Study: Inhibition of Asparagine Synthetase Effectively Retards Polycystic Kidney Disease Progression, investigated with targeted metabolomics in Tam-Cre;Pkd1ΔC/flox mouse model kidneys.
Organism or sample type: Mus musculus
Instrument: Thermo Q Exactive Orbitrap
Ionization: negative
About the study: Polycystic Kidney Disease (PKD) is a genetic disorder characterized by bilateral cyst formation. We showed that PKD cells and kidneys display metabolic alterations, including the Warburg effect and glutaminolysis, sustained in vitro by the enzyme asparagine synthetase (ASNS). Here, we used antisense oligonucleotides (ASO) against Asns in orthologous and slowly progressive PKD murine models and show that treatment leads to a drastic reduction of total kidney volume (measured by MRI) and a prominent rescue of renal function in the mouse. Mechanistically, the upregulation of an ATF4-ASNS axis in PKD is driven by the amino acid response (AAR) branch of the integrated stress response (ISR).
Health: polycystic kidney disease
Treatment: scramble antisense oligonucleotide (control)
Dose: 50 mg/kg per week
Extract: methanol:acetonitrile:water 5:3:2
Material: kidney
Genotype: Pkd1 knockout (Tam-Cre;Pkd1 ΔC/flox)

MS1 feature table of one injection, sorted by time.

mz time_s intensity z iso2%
613.032 138 1.2e5 - -
313.165 138 1.0e5 - -
527.450 138 1.0e5 - -
833.518 138 8.8e4 - -
677.449 138 7.9e4 - -
319.228 138 7.1e4 - -
611.329 138 5.9e4 - -
248.080 139 4.4e5 - -
326.188 139 2.8e5 - -
765.507 139 1.6e5 - -
757.503 139 1.6e5 - -
767.486 139 1.4e5 - -
339.236 139 1.0e5 - -
547.422 139 9.6e4 - -
355.249 139 7.8e4 - -
713.995 139 7.0e4 - -
131.035 139 7.0e4 - -
892.607 139 6.7e4 - -
118.933 139 5.8e5 - -
166.994 139 3.5e5 - -
94.981 139 2.5e5 - -
740.524 139 2.4e5 - -
539.326 139 1.6e5 - -
71.014 139 1.6e5 - -
255.088 139 1.4e5 - -
291.200 139 1.3e5 - -
95.952 139 1.0e5 - -
397.254 139 9.4e4 - -
343.177 139 9.2e4 - -
425.364 139 9.2e4 - -
779.590 139 8.2e4 - -
261.985 139 8.1e4 - -
471.264 139 7.1e4 - -
128.035 139 6.7e4 - -
293.212 139 6.0e4 - -
136.863 139 1.8e5 - -
789.527 139 9.0e4 - -
207.106 139 8.1e4 - -
351.196 139 7.2e4 - -
99.926 140 2.5e5 - -
444.245 140 1.4e5 - -
365.204 140 8.0e4 - -
565.466 140 5.9e5 1 -
88.391 140 3.6e5 - -
491.359 140 3.3e5 1 -
525.201 140 1.9e5 - -
88.503 140 1.5e5 - -
874.609 140 1.1e5 - -
126.936 140 6.7e4 - -
515.450 140 7.2e5 1 -
541.375 140 2.9e5 - -
778.502 140 8.0e4 - -
136.863 141 2.3e5 - -
867.539 141 1.9e5 1 -
389.287 141 1.7e5 - -
99.926 141 1.6e5 - -
285.244 141 1.6e5 - -
579.357 141 1.4e5 - -
527.253 141 1.1e5 - -
588.342 141 9.0e4 - -
455.268 141 7.1e4 - -
526.203 141 6.1e4 - -
780.519 141 6.1e4 - -
561.438 141 1.2e5 - -
399.269 141 1.1e5 - -
213.077 141 1.1e5 - -
611.329 141 9.5e4 - -
510.263 141 8.4e4 - -
299.259 141 8.3e4 - -
363.185 141 7.5e4 - -
161.046 141 7.5e4 - -
505.375 141 7.4e4 - -
171.066 141 7.3e4 - -
354.203 141 7.1e4 - -
285.207 141 6.4e4 - -
199.170 141 2.8e5 - -
295.228 141 2.1e5 - -
345.168 141 9.9e4 - -
166.040 141 9.8e4 - -
223.170 141 4.7e5 - -
603.482 141 2.1e5 - -
229.196 141 1.0e5 - -
426.188 142 3.4e5 - -
553.466 142 1.7e5 - -
283.228 142 1.4e5 - -
257.212 142 1.0e5 - -
413.291 142 5.7e4 - -
862.608 142 1.3e5 - -
573.365 142 9.0e4 - -
404.328 142 8.2e4 - -
723.498 142 6.3e4 - -
95.392 143 3.1e5 - -
99.926 143 3.0e5 - -
298.156 143 1.4e5 - -
719.487 143 1.1e5 - -
427.307 143 8.9e4 - -
921.459 143 8.4e4 - -
887.557 143 6.8e4 - -
445.336 143 6.0e4 - -
389.348 143 5.7e4 - -
